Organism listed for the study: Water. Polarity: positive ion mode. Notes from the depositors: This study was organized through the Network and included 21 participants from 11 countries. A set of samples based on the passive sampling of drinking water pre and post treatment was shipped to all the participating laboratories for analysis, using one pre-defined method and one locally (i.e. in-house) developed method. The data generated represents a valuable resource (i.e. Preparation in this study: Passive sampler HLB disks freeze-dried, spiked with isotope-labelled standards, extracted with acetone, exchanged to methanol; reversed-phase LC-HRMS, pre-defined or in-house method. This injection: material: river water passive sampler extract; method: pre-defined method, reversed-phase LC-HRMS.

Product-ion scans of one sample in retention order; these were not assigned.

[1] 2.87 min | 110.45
51.0211 ... 0.02; 51.0231 ... 0.02; 55.0535 ... 0.03; 55.0556 ... 0.01;
56.0485 ... 0.02; 58.0642 ... 1.00; 59.0719 ... 0.22; 65.0374 ... 0.05;
66.0317 ... 0.02; 70.0635 ... 0.02; 77.0371 ... 0.02; 79.0536 ... 0.01;
80.0477 ... 0.02; 86.0948 ... 0.01; 91.0527 ... 0.02; 93.0419 ... 0.03;
93.0446 ... 0.03; 93.0474 ... 0.02

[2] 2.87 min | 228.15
55.0514 ... 0.75; 55.0535 ... 0.66; 55.0556 ... 0.44; 58.0632 ... 0.57;
77.0359 ... 0.98; 77.0383 ... 0.51; 79.0523 ... 0.59; 83.0482 ... 0.60;
91.0527 ... 0.91; 93.0690 ... 0.90; 107.0479 ... 0.67; 111.0439 ... 1.00;
120.0539 ... 0.43; 121.0635 ... 0.45; 155.0673 ... 0.55; 165.0544 ... 0.48;
173.0798 ... 0.43; 224.1276 ... 0.44

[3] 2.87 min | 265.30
56.0475 ... 0.17; 57.0535 ... 0.25; 74.0588 ... 0.28; 75.0649 ... 0.30;
105.1378 ... 0.29; 123.1468 ... 0.27; 123.1530 ... 0.19; 133.0611 ... 0.17;
133.0659 ... 0.19; 145.0652 ... 1.00; 145.0737 ... 0.25; 146.0645 ... 0.21;
190.0831 ... 0.36; 191.0850 ... 0.15; 191.0908 ... 0.22; 191.0947 ... 0.14;
226.1286 ... 0.24; 226.1328 ... 0.15

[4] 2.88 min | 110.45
51.0221 ... 0.01; 53.0360 ... 0.01; 53.0381 ... 0.02; 55.0525 ... 0.03;
56.0496 ... 0.02; 58.0642 ... 1.00; 59.0719 ... 0.24; 65.0374 ... 0.05;
66.0317 ... 0.02; 66.0340 ... 0.02; 67.0532 ... 0.01; 69.0426 ... 0.01;
70.0635 ... 0.02; 77.0371 ... 0.03; 79.0523 ... 0.01; 80.0452 ... 0.01;
80.0490 ... 0.01; 93.0446 ... 0.04

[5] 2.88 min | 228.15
55.0535 ... 0.69; 58.0642 ... 0.42; 77.0371 ... 0.83; 79.0511 ... 0.43;
79.0536 ... 0.50; 83.0457 ... 0.60; 83.0482 ... 0.47; 91.0527 ... 0.80;
91.0567 ... 0.41; 93.0690 ... 1.00; 107.0494 ... 0.46; 111.0424 ... 0.88;
121.0620 ... 0.60; 155.0690 ... 0.58; 155.0725 ... 0.47; 165.0544 ... 0.42;
224.1213 ... 0.42; 224.1297 ... 0.44

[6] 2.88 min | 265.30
56.0485 ... 0.23; 57.0567 ... 0.14; 74.0576 ... 0.15; 75.0637 ... 0.24;
75.0661 ... 0.17; 105.1378 ... 0.21; 123.1468 ... 0.34; 123.1499 ... 0.35;
123.1546 ... 0.15; 133.0611 ... 0.15; 133.0659 ... 0.18; 145.0635 ... 1.00;
146.0679 ... 0.20; 190.0831 ... 0.39; 190.0869 ... 0.35; 191.0889 ... 0.21;
191.0927 ... 0.20; 226.1286 ... 0.16

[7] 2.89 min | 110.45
53.0371 ... 0.01; 55.0535 ... 0.03; 56.0475 ... 0.02; 58.0643 ... 1.00;
59.0709 ... 0.23; 65.0374 ... 0.05; 66.0306 ... 0.01; 66.0329 ... 0.02;
69.0427 ... 0.02; 70.0624 ... 0.02; 77.0359 ... 0.02; 77.0384 ... 0.02;
79.0524 ... 0.01; 80.0465 ... 0.01; 86.0949 ... 0.02; 92.0467 ... 0.01;
93.0434 ... 0.03; 93.0461 ... 0.02

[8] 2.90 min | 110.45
51.0211 ... 0.02; 53.0360 ... 0.01; 53.0381 ... 0.01; 55.0535 ... 0.02;
55.0556 ... 0.01; 58.0643 ... 1.00; 59.0720 ... 0.23; 65.0385 ... 0.05;
66.0329 ... 0.01; 67.0544 ... 0.02; 70.0635 ... 0.02; 77.0371 ... 0.02;
79.0511 ... 0.01; 79.0536 ... 0.01; 80.0478 ... 0.01; 86.0962 ... 0.01;
93.0406 ... 0.03; 93.0447 ... 0.03

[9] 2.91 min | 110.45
51.0221 ... 0.01; 53.0360 ... 0.02; 53.0381 ... 0.02; 55.0514 ... 0.02;
55.0535 ... 0.03; 58.0642 ... 1.00; 59.0719 ... 0.23; 65.0362 ... 0.05;
66.0340 ... 0.02; 67.0532 ... 0.02; 69.0321 ... 0.02; 70.0623 ... 0.02;
70.0659 ... 0.02; 77.0371 ... 0.02; 77.0408 ... 0.02; 93.0392 ... 0.02;
93.0420 ... 0.02; 93.0447 ... 0.03

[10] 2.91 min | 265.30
56.0475 ... 0.18; 56.0496 ... 0.15; 57.0535 ... 0.19; 74.0576 ... 0.28;
75.0625 ... 0.14; 75.0661 ... 0.15; 105.1379 ... 0.22; 123.1484 ... 0.29;
133.0611 ... 0.30; 133.0644 ... 0.17; 133.0676 ... 0.16; 145.0636 ... 1.00;
146.0662 ... 0.17; 164.0694 ... 0.15; 178.0872 ... 0.16; 190.0811 ... 0.38;
190.0850 ... 0.38; 191.0889 ... 0.27

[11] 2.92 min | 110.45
53.0381 ... 0.02; 55.0504 ... 0.02; 55.0525 ... 0.02; 56.0475 ... 0.01;
58.0642 ... 1.00; 59.0719 ... 0.27; 65.0374 ... 0.04; 66.0329 ... 0.02;
69.0310 ... 0.03; 69.0333 ... 0.02; 70.0635 ... 0.02; 77.0346 ... 0.02;
77.0371 ... 0.03; 80.0502 ... 0.01; 86.0948 ... 0.02; 93.0420 ... 0.03;
93.0447 ... 0.03; 97.0282 ... 0.01

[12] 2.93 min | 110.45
53.0370 ... 0.03; 55.0525 ... 0.03; 56.0475 ... 0.02; 58.0642 ... 1.00;
59.0720 ... 0.24; 65.0374 ... 0.06; 66.0329 ... 0.02; 69.0310 ... 0.03;
69.0403 ... 0.01; 70.0612 ... 0.01; 70.0647 ... 0.02; 77.0383 ... 0.02;
79.0573 ... 0.01; 86.0948 ... 0.02; 93.0420 ... 0.03; 93.0447 ... 0.03;
97.0268 ... 0.02; 97.0296 ... 0.02

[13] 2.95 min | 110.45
51.0221 ... 0.02; 53.0370 ... 0.01; 55.0525 ... 0.02; 55.9330 ... 0.01;
56.0464 ... 0.02; 58.0642 ... 1.00; 59.0720 ... 0.23; 65.0374 ... 0.06;
66.0318 ... 0.02; 67.0532 ... 0.02; 69.0310 ... 0.04; 69.0356 ... 0.02;
69.0415 ... 0.02; 70.0623 ... 0.02; 77.0383 ... 0.03; 86.0935 ... 0.01;
93.0420 ... 0.03; 93.0447 ... 0.03

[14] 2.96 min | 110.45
51.0221 ... 0.02; 53.0360 ... 0.01; 53.0381 ... 0.02; 55.0525 ... 0.03;
56.0475 ... 0.02; 56.9412 ... 0.02; 58.0642 ... 1.00; 59.0709 ... 0.24;
65.0362 ... 0.05; 66.0306 ... 0.01; 66.0340 ... 0.01; 69.0298 ... 0.02;
69.0321 ... 0.02; 69.0426 ... 0.01; 77.0383 ... 0.02; 79.0523 ... 0.01;
86.0948 ... 0.02; 93.0420 ... 0.03

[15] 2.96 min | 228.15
55.0535 ... 0.83; 58.0632 ... 0.62; 77.0371 ... 0.84; 77.0408 ... 0.47;
79.0536 ... 0.57; 81.0418 ... 0.76; 81.0443 ... 0.74; 83.0470 ... 0.62;
91.0527 ... 0.79; 93.0690 ... 1.00; 107.0479 ... 0.64; 111.0409 ... 0.60;
122.0681 ... 0.75; 122.0727 ... 0.48; 123.0798 ... 0.71; 155.0690 ... 0.60;
165.0527 ... 0.54; 224.1319 ... 0.60

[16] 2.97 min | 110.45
51.0221 ... 0.01; 55.0504 ... 0.02; 55.0525 ... 0.03; 56.0464 ... 0.01;
58.0642 ... 1.00; 59.0666 ... 0.04; 59.0720 ... 0.26; 65.0374 ... 0.05;
66.0318 ... 0.01; 69.0321 ... 0.02; 70.0647 ... 0.02; 77.0371 ... 0.03;
79.0511 ... 0.01; 79.0536 ... 0.01; 86.0948 ... 0.02; 92.0480 ... 0.01;
93.0420 ... 0.04; 93.0447 ... 0.03

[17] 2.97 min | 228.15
55.0525 ... 0.70; 55.0546 ... 0.89; 58.0642 ... 0.55; 77.0383 ... 0.80;
79.0536 ... 0.57; 81.0418 ... 0.82; 83.0495 ... 0.57; 91.0514 ... 0.79;
93.0690 ... 1.00; 107.0479 ... 0.56; 111.0409 ... 0.73; 111.0439 ... 0.50;
122.0696 ... 0.87; 123.0767 ... 0.74; 124.0849 ... 0.52; 155.0690 ... 0.89;
173.0780 ... 0.51; 223.1557 ... 0.78

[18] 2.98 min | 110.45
51.0211 ... 0.02; 53.0370 ... 0.02; 55.0524 ... 0.03; 56.0485 ... 0.02;
58.0642 ... 1.00; 59.0719 ... 0.28; 65.0373 ... 0.04; 65.0407 ... 0.03;
66.0306 ... 0.01; 66.0340 ... 0.02; 67.0543 ... 0.01; 70.0646 ... 0.02;
77.0371 ... 0.03; 79.0535 ... 0.02; 91.0540 ... 0.01; 92.0480 ... 0.01;
93.0405 ... 0.02; 93.0433 ... 0.03

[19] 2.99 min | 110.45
51.0221 ... 0.02; 53.0391 ... 0.02; 55.0535 ... 0.02; 56.0475 ... 0.02;
56.0506 ... 0.01; 58.0642 ... 1.00; 59.0708 ... 0.24; 60.0752 ... 0.01;
65.0385 ... 0.06; 66.0306 ... 0.02; 66.0328 ... 0.02; 69.0437 ... 0.01;
70.0635 ... 0.02; 77.0371 ... 0.04; 79.0523 ... 0.02; 92.0493 ... 0.03;
93.0419 ... 0.03; 93.0446 ... 0.03

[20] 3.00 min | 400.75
114.0491 ... 0.14; 114.0536 ... 0.28; 142.0494 ... 0.12; 164.9155 ... 0.12;
164.9191 ... 0.11; 164.9227 ... 0.10; 166.0695 ... 1.00; 166.0731 ... 0.96;
167.0696 ... 0.11; 167.0769 ... 0.10; 169.0441 ... 0.18; 169.0478 ... 0.23;
170.0495 ... 0.10; 174.0766 ... 0.11; 244.0790 ... 0.16; 244.0878 ... 0.11;
389.1376 ... 0.13; 395.1254 ... 0.11

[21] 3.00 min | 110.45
51.0210 ... 0.02; 51.0241 ... 0.01; 55.0535 ... 0.03; 56.0485 ... 0.02;
58.0642 ... 1.00; 59.0708 ... 0.24; 65.0362 ... 0.04; 66.0305 ... 0.02;
67.0531 ... 0.02; 70.0646 ... 0.02; 77.0370 ... 0.05; 79.0510 ... 0.01;
86.0947 ... 0.01; 91.0526 ... 0.01; 92.0466 ... 0.02; 92.0493 ... 0.02;
92.0520 ... 0.01; 93.0432 ... 0.04

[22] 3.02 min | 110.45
51.0210 ... 0.03; 53.0370 ... 0.02; 55.0524 ... 0.03; 56.0485 ... 0.01;
58.0642 ... 1.00; 59.0719 ... 0.27; 65.0373 ... 0.08; 66.0317 ... 0.02;
67.0520 ... 0.01; 69.0461 ... 0.01; 70.0635 ... 0.02; 77.0370 ... 0.09;
79.0548 ... 0.01; 92.0452 ... 0.03; 92.0479 ... 0.03; 93.0432 ... 0.04;
93.0486 ... 0.02; 94.0629 ... 0.03

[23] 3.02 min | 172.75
55.0524 ... 0.48; 55.0556 ... 0.36; 56.0474 ... 0.34; 58.0631 ... 0.28;
67.0497 ... 0.21; 67.0531 ... 0.28; 70.0635 ... 1.00; 77.0370 ... 0.26;
88.0728 ... 0.35; 88.0755 ... 0.33; 91.0526 ... 0.37; 106.0624 ... 0.21;
107.0478 ... 0.86; 118.0839 ... 0.42; 122.0571 ... 0.37; 132.0992 ... 0.35;
135.0439 ... 0.78; 150.1113 ... 0.30

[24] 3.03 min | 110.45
51.0200 ... 0.02; 51.0231 ... 0.02; 55.0535 ... 0.02; 56.0474 ... 0.02;
58.0642 ... 1.00; 59.0719 ... 0.24; 65.0362 ... 0.06; 70.0646 ... 0.03;
77.0371 ... 0.09; 79.0548 ... 0.02; 92.0466 ... 0.02; 92.0493 ... 0.02;
92.0533 ... 0.02; 93.0392 ... 0.02; 93.0419 ... 0.02; 93.0446 ... 0.04;
94.0630 ... 0.02; 94.0657 ... 0.02

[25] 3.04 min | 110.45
51.0210 ... 0.02; 55.0504 ... 0.02; 55.0524 ... 0.03; 56.0474 ... 0.01;
56.0506 ... 0.01; 58.0642 ... 1.00; 59.0697 ... 0.19; 59.0719 ... 0.20;
65.0362 ... 0.05; 66.0306 ... 0.01; 66.0340 ... 0.01; 70.0635 ... 0.01;
77.0371 ... 0.08; 86.0935 ... 0.02; 92.0466 ... 0.02; 93.0432 ... 0.04;
93.0473 ... 0.02; 94.0616 ... 0.03

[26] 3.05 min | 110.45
51.0211 ... 0.02; 51.0241 ... 0.01; 55.0535 ... 0.03; 56.0485 ... 0.03;
58.0642 ... 1.00; 59.0719 ... 0.19; 60.0753 ... 0.01; 65.0374 ... 0.05;
66.0317 ... 0.01; 70.0647 ... 0.02; 77.0383 ... 0.07; 86.0935 ... 0.01;
86.0961 ... 0.01; 92.0467 ... 0.02; 93.0419 ... 0.03; 93.0446 ... 0.03;
94.0616 ... 0.01; 94.0657 ... 0.01

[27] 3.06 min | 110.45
51.0231 ... 0.02; 53.0381 ... 0.02; 55.0535 ... 0.04; 55.0556 ... 0.02;
56.0485 ... 0.02; 58.0642 ... 1.00; 59.0719 ... 0.28; 65.0362 ... 0.06;
66.0329 ... 0.02; 69.0426 ... 0.02; 70.0635 ... 0.03; 77.0359 ... 0.05;
79.0523 ... 0.02; 91.0527 ... 0.02; 93.0392 ... 0.02; 93.0419 ... 0.03;
93.0474 ... 0.02; 100.0689 ... 0.02

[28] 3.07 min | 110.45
51.0211 ... 0.02; 51.0231 ... 0.02; 55.0514 ... 0.03; 55.0535 ... 0.02;
56.0475 ... 0.03; 58.0642 ... 1.00; 59.0730 ... 0.19; 65.0362 ... 0.04;
65.0385 ... 0.05; 66.0340 ... 0.02; 67.0532 ... 0.02; 69.0321 ... 0.02;
77.0371 ... 0.03; 77.0408 ... 0.02; 79.0523 ... 0.02; 93.0433 ... 0.03;
100.0703 ... 0.02; 100.0731 ... 0.02

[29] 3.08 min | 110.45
51.0211 ... 0.03; 55.0535 ... 0.03; 56.0464 ... 0.02; 56.0485 ... 0.03;
58.0642 ... 1.00; 59.0708 ... 0.23; 65.0374 ... 0.06; 66.0294 ... 0.01;
66.0329 ... 0.02; 69.0309 ... 0.02; 70.0647 ... 0.02; 77.0346 ... 0.03;
77.0371 ... 0.04; 79.0523 ... 0.01; 86.0961 ... 0.01; 93.0406 ... 0.02;
93.0433 ... 0.04; 100.0745 ... 0.02

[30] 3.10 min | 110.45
50.0124 ... 0.01; 50.0144 ... 0.02; 51.0211 ... 0.03; 55.0525 ... 0.02;
56.0475 ... 0.02; 56.0496 ... 0.02; 58.0642 ... 1.00; 59.0720 ... 0.22;
65.0374 ... 0.05; 66.0318 ... 0.01; 66.0340 ... 0.01; 69.0310 ... 0.02;
69.0333 ... 0.02; 77.0384 ... 0.03; 79.0523 ... 0.03; 80.0465 ... 0.01;
93.0433 ... 0.03; 100.0760 ... 0.02

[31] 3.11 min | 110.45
51.0191 ... 0.02; 51.0211 ... 0.03; 51.0231 ... 0.02; 55.0525 ... 0.04;
55.0556 ... 0.02; 56.0485 ... 0.02; 58.0642 ... 1.00; 59.0720 ... 0.25;
65.0363 ... 0.04; 66.0318 ... 0.02; 69.0310 ... 0.02; 70.0623 ... 0.02;
77.0334 ... 0.02; 77.0371 ... 0.02; 79.0523 ... 0.02; 86.0948 ... 0.02;
93.0406 ... 0.02; 93.0433 ... 0.04

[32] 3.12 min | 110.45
51.0211 ... 0.02; 51.0231 ... 0.02; 53.0371 ... 0.02; 55.0525 ... 0.02;
56.0485 ... 0.02; 58.0642 ... 1.00; 59.0720 ... 0.27; 65.0374 ... 0.04;
66.0306 ... 0.02; 67.0532 ... 0.02; 69.0321 ... 0.02; 69.0415 ... 0.02;
70.0635 ... 0.02; 77.0371 ... 0.03; 77.0408 ... 0.03; 79.0523 ... 0.02;
86.0948 ... 0.02; 93.0433 ... 0.04

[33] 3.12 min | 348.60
136.0557 ... 0.15; 136.0623 ... 0.24; 164.0856 ... 0.19; 164.0892 ... 0.24;
192.0857 ... 0.41; 192.0896 ... 0.55; 192.0955 ... 0.18; 327.0685 ... 0.20;
327.0735 ... 0.20; 327.0786 ... 0.20; 332.1658 ... 0.17; 336.1870 ... 0.20;
336.2050 ... 1.00; 336.2128 ... 0.53; 337.1968 ... 0.26; 337.2019 ... 0.23;
337.2071 ... 0.31; 337.2148 ... 0.17

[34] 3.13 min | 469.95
164.9156 ... 0.29; 329.1281 ... 0.14; 329.1383 ... 0.14; 367.7972 ... 0.15;
435.1929 ... 1.00; 436.1804 ... 0.19; 436.1921 ... 0.24; 439.1319 ... 0.18;
441.8011 ... 0.18; 450.1672 ... 0.13; 455.1909 ... 0.13; 458.2961 ... 0.13;
459.1770 ... 0.16; 463.1715 ... 0.14; 465.1555 ... 0.14; 465.1858 ... 0.34;
467.1832 ... 0.24; 467.1984 ... 0.19

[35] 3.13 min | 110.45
51.0211 ... 0.02; 51.0231 ... 0.02; 55.0514 ... 0.02; 55.0535 ... 0.04;
56.0485 ... 0.02; 58.0642 ... 1.00; 59.0720 ... 0.30; 65.0363 ... 0.06;
66.0318 ... 0.02; 69.0310 ... 0.02; 69.0345 ... 0.02; 70.0635 ... 0.02;
77.0371 ... 0.03; 80.0452 ... 0.02; 86.0948 ... 0.02; 93.0393 ... 0.03;
93.0420 ... 0.04; 93.0460 ... 0.02

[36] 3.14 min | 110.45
51.0211 ... 0.02; 55.0525 ... 0.03; 56.0475 ... 0.03; 58.0642 ... 1.00;
59.0720 ... 0.24; 65.0374 ... 0.06; 66.0329 ... 0.01; 69.0426 ... 0.02;
70.0612 ... 0.02; 70.0647 ... 0.02; 77.0371 ... 0.03; 77.0408 ... 0.01;
79.0536 ... 0.02; 91.0527 ... 0.02; 93.0420 ... 0.03; 93.0447 ... 0.03;
100.0732 ... 0.03; 100.0774 ... 0.02

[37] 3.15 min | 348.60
150.0736 ... 0.08; 150.0770 ... 0.09; 164.0892 ... 0.15; 164.0946 ... 0.13;
182.0999 ... 0.06; 192.0877 ... 0.37; 192.0954 ... 0.10; 210.0970 ... 0.09;
250.1277 ... 0.08; 318.1855 ... 0.09; 318.1930 ... 0.07; 327.0710 ... 0.07;
327.0761 ... 0.07; 327.0837 ... 0.06; 336.2025 ... 1.00; 337.2045 ... 0.17;
337.2122 ... 0.10; 337.2174 ... 0.07

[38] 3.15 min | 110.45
51.0201 ... 0.01; 51.0231 ... 0.02; 55.0525 ... 0.02; 56.0464 ... 0.02;
56.0485 ... 0.02; 58.0257 ... 0.02; 58.0642 ... 1.00; 59.0720 ... 0.31;
65.0374 ... 0.07; 66.0318 ... 0.02; 67.0532 ... 0.02; 69.0310 ... 0.01;
70.0635 ... 0.02; 70.0659 ... 0.02; 77.0359 ... 0.03; 79.0548 ... 0.02;
93.0433 ... 0.04; 100.0746 ... 0.04

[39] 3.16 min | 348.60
136.0606 ... 0.09; 150.0719 ... 0.09; 150.0770 ... 0.12; 164.0928 ... 0.17;
168.0819 ... 0.08; 168.0856 ... 0.08; 192.0857 ... 0.35; 193.0949 ... 0.10;
210.1011 ... 0.09; 250.1233 ... 0.09; 250.1299 ... 0.09; 250.1344 ... 0.08;
327.0786 ... 0.08; 336.1999 ... 1.00; 336.2050 ... 0.98; 337.1993 ... 0.12;
337.2071 ... 0.28; 337.2200 ... 0.09

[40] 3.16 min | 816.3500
355.0700 ... 0.13; 429.0851 ... 0.13; 572.8937 ... 0.13; 680.2766 ... 0.17;
711.2604 ... 0.19; 742.3030 ... 0.13; 752.3268 ... 0.18; 759.3239 ... 0.18;
764.2950 ... 1.00; 765.2811 ... 0.34; 765.3005 ... 0.29; 766.2872 ... 0.21;
766.3183 ... 0.22; 780.2545 ... 0.25; 780.2780 ... 0.13; 791.8927 ... 0.12;
797.3378 ... 0.12; 813.8651 ... 0.60

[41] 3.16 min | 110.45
51.0221 ... 0.02; 55.0525 ... 0.02; 56.0475 ... 0.02; 58.0642 ... 1.00;
59.0719 ... 0.27; 60.0753 ... 0.02; 65.0374 ... 0.07; 65.0408 ... 0.04;
69.0426 ... 0.02; 70.0647 ... 0.02; 77.0371 ... 0.05; 79.0511 ... 0.02;
86.0935 ... 0.02; 91.0514 ... 0.02; 91.0540 ... 0.03; 93.0433 ... 0.05;
100.0703 ... 0.02; 100.0745 ... 0.04

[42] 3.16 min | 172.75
55.0535 ... 0.46; 58.0632 ... 0.24; 67.0532 ... 0.29; 70.0635 ... 1.00;
77.0371 ... 0.35; 79.0523 ... 0.24; 88.0729 ... 0.38; 91.0527 ... 0.23;
107.0450 ... 0.51; 107.0479 ... 0.67; 118.0840 ... 0.30; 132.0977 ... 0.29;
132.1010 ... 0.36; 135.0424 ... 0.64; 135.0456 ... 0.43; 145.0771 ... 0.24;
150.1080 ... 0.28; 150.1114 ... 0.26

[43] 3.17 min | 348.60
136.0590 ... 0.07; 150.0719 ... 0.10; 150.0787 ... 0.14; 164.0892 ... 0.15;
164.0928 ... 0.16; 164.0964 ... 0.10; 168.0855 ... 0.08; 192.0857 ... 0.39;
192.0993 ... 0.08; 250.1254 ... 0.08; 318.1929 ... 0.09; 327.0735 ... 0.07;
327.0786 ... 0.09; 336.1895 ... 0.23; 336.1998 ... 1.00; 336.2050 ... 0.87;
337.2044 ... 0.17; 337.2147 ... 0.17

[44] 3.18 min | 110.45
51.0211 ... 0.02; 55.0525 ... 0.03; 56.0485 ... 0.02; 58.0289 ... 0.02;
58.0642 ... 1.00; 59.0719 ... 0.30; 65.0374 ... 0.07; 65.0396 ... 0.05;
66.0317 ... 0.03; 70.0623 ... 0.02; 70.0647 ... 0.03; 77.0359 ... 0.02;
77.0383 ... 0.04; 79.0523 ... 0.02; 91.0514 ... 0.03; 93.0419 ... 0.03;
93.0460 ... 0.04; 100.0745 ... 0.04

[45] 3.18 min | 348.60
136.0573 ... 0.07; 140.0920 ... 0.07; 149.0744 ... 0.06; 150.0753 ... 0.18;
164.0928 ... 0.21; 168.0873 ... 0.13; 192.0876 ... 0.53; 193.0870 ... 0.10;
210.1030 ... 0.09; 238.1242 ... 0.08; 250.1254 ... 0.12; 290.2026 ... 0.06;
318.1929 ... 0.15; 326.9668 ... 0.07; 327.0786 ... 0.15; 333.1258 ... 0.08;
336.2050 ... 1.00; 337.2044 ... 0.19

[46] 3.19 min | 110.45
51.0211 ... 0.02; 55.0525 ... 0.04; 58.0642 ... 1.00; 59.0720 ... 0.29;
60.0753 ... 0.01; 65.0374 ... 0.06; 66.0318 ... 0.02; 66.0340 ... 0.02;
67.0532 ... 0.01; 70.0635 ... 0.02; 70.0659 ... 0.02; 77.0347 ... 0.02;
77.0371 ... 0.03; 86.0948 ... 0.02; 91.0527 ... 0.03; 93.0406 ... 0.03;
100.0732 ... 0.02; 100.0760 ... 0.02

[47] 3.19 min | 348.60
150.0753 ... 0.16; 150.0788 ... 0.18; 164.0910 ... 0.18; 164.0964 ... 0.12;
192.0857 ... 0.36; 193.0910 ... 0.10; 210.0970 ... 0.10; 250.1277 ... 0.10;
327.0710 ... 0.15; 327.0837 ... 0.12; 332.1786 ... 0.10; 336.1922 ... 0.32;
336.1999 ... 0.80; 336.2051 ... 1.00; 336.2128 ... 0.50; 337.1968 ... 0.10;
337.2045 ... 0.13; 337.2122 ... 0.16

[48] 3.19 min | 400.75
150.0736 ... 0.19; 164.9193 ... 0.24; 183.0882 ... 0.13; 211.0871 ... 0.29;
228.0856 ... 0.12; 239.0805 ... 0.37; 256.1087 ... 0.70; 257.1117 ... 0.17;
273.1098 ... 0.19; 287.0974 ... 0.16; 326.9644 ... 0.15; 327.0736 ... 0.18;
332.1172 ... 0.51; 333.1285 ... 0.13; 375.1266 ... 1.00; 376.1333 ... 0.20;
386.1667 ... 0.12; 389.1767 ... 0.15

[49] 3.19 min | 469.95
164.9193 ... 0.19; 367.8053 ... 0.17; 395.1508 ... 0.17; 441.7952 ... 0.16;
441.8041 ... 0.17; 451.1685 ... 0.16; 463.1624 ... 0.17; 463.1775 ... 0.16;
465.1828 ... 0.15; 465.1979 ... 0.15; 467.1620 ... 0.19; 467.1772 ... 0.64;
467.1862 ... 1.00; 467.1923 ... 0.45; 467.1984 ... 0.30; 467.2136 ... 0.15;
468.1790 ... 0.16; 468.1881 ... 0.30

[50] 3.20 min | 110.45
51.0221 ... 0.02; 55.0525 ... 0.02; 55.0546 ... 0.02; 56.0485 ... 0.02;
58.0642 ... 1.00; 59.0720 ... 0.26; 65.0374 ... 0.10; 65.0396 ... 0.04;
66.0329 ... 0.02; 69.0438 ... 0.02; 70.0635 ... 0.03; 77.0384 ... 0.04;
79.0511 ... 0.02; 91.0527 ... 0.03; 93.0433 ... 0.04; 93.0474 ... 0.02;
100.0718 ... 0.02; 100.0746 ... 0.02

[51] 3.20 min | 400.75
150.0788 ... 0.15; 164.9193 ... 0.21; 211.0871 ... 0.27; 239.0827 ... 0.41;
256.1087 ... 0.50; 257.1117 ... 0.19; 287.1046 ... 0.21; 327.0812 ... 0.21;
332.1198 ... 0.83; 333.1234 ... 0.17; 333.1336 ... 0.20; 375.1266 ... 1.00;
376.1197 ... 0.19; 376.1333 ... 0.20; 376.1442 ... 0.18; 385.1797 ... 0.23;
389.1795 ... 0.26; 399.1738 ... 0.20

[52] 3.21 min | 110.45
51.0221 ... 0.02; 55.0535 ... 0.03; 58.0642 ... 1.00; 59.0719 ... 0.28;
65.0374 ... 0.07; 65.0408 ... 0.03; 66.0317 ... 0.02; 69.0450 ... 0.02;
70.0623 ... 0.02; 70.0647 ... 0.02; 77.0371 ... 0.03; 77.0408 ... 0.02;
79.0523 ... 0.03; 86.0935 ... 0.02; 91.0514 ... 0.02; 91.0541 ... 0.02;
93.0433 ... 0.04; 100.0746 ... 0.02

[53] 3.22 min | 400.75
73.0451 ... 0.17; 164.9174 ... 0.21; 183.0863 ... 0.20; 211.0850 ... 0.27;
228.0919 ... 0.15; 239.0805 ... 0.39; 240.0800 ... 0.13; 256.1064 ... 0.72;
257.1094 ... 0.17; 273.1075 ... 0.14; 287.0974 ... 0.22; 327.0760 ... 0.30;
332.1197 ... 0.66; 333.1207 ... 0.22; 375.1320 ... 1.00; 376.1333 ... 0.24;
385.1714 ... 0.13; 389.1822 ... 0.27

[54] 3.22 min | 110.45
55.0525 ... 0.03; 55.0556 ... 0.02; 58.0642 ... 1.00; 59.0719 ... 0.29;
65.0362 ... 0.06; 65.0385 ... 0.05; 66.0306 ... 0.02; 66.0352 ... 0.01;
67.0521 ... 0.02; 69.0415 ... 0.02; 70.0647 ... 0.02; 77.0359 ... 0.05;
79.0523 ... 0.02; 92.0480 ... 0.02; 93.0392 ... 0.02; 93.0420 ... 0.02;
93.0447 ... 0.02; 100.0746 ... 0.02

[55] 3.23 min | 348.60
136.0590 ... 0.13; 136.0623 ... 0.13; 190.0676 ... 0.17; 190.0715 ... 0.13;
190.0773 ... 0.14; 192.0857 ... 0.20; 326.9618 ... 0.13; 326.9720 ... 0.11;
327.0786 ... 0.15; 332.1760 ... 1.00; 332.1888 ... 0.13; 333.1617 ... 0.30;
333.1822 ... 0.20; 335.1608 ... 0.13; 336.1947 ... 0.19; 336.1999 ... 0.46;
336.2127 ... 0.26; 337.2071 ... 0.12

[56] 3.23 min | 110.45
51.0211 ... 0.01; 51.0231 ... 0.01; 55.0525 ... 0.03; 58.0642 ... 1.00;
59.0719 ... 0.30; 65.0373 ... 0.05; 66.0306 ... 0.02; 66.0340 ... 0.02;
67.0543 ... 0.01; 70.0623 ... 0.03; 70.0647 ... 0.02; 77.0371 ... 0.04;
79.0511 ... 0.02; 86.0922 ... 0.01; 91.0527 ... 0.02; 92.0453 ... 0.01;
93.0392 ... 0.02; 93.0433 ... 0.04

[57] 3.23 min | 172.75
67.0520 ... 0.29; 70.0623 ... 0.55; 70.0647 ... 0.49; 85.0753 ... 1.00;
107.0464 ... 0.43; 115.0497 ... 0.22; 115.0528 ... 0.23; 130.0630 ... 0.37;
132.0396 ... 0.23; 132.0444 ... 0.24; 132.0751 ... 0.30; 132.0783 ... 0.31;
135.0423 ... 0.34; 142.0645 ... 0.23; 142.0929 ... 0.59; 142.0963 ... 0.63;
145.0398 ... 0.27; 160.0733 ... 0.44

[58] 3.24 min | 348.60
73.0451 ... 0.06; 136.0606 ... 0.10; 150.0770 ... 0.10; 164.0945 ... 0.09;
164.9282 ... 0.07; 190.0656 ... 0.15; 192.0895 ... 0.08; 203.0515 ... 0.09;
326.9591 ... 0.07; 326.9718 ... 0.10; 327.0708 ... 0.11; 328.0770 ... 0.06;
330.1653 ... 0.07; 332.1707 ... 1.00; 333.1744 ... 0.14; 335.1709 ... 0.13;
336.1946 ... 0.17; 345.1464 ... 0.07

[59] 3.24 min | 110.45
51.0211 ... 0.02; 51.0231 ... 0.02; 55.0535 ... 0.03; 56.0475 ... 0.02;
58.0642 ... 1.00; 59.0719 ... 0.22; 65.0373 ... 0.05; 66.0317 ... 0.01;
66.0340 ... 0.02; 70.0635 ... 0.02; 70.0658 ... 0.01; 77.0371 ... 0.05;
79.0511 ... 0.01; 79.0548 ... 0.01; 80.0490 ... 0.01; 86.0948 ... 0.01;
93.0433 ... 0.04; 103.0525 ... 0.01

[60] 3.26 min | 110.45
51.0221 ... 0.02; 55.0525 ... 0.02; 56.0496 ... 0.01; 58.0643 ... 1.00;
59.0720 ... 0.27; 65.0374 ... 0.04; 65.0408 ... 0.02; 66.0318 ... 0.02;
67.0509 ... 0.01; 67.0532 ... 0.01; 69.0450 ... 0.02; 70.0647 ... 0.02;
77.0359 ... 0.04; 79.0524 ... 0.02; 86.0948 ... 0.01; 91.0514 ... 0.01;
93.0433 ... 0.03; 93.0460 ... 0.02
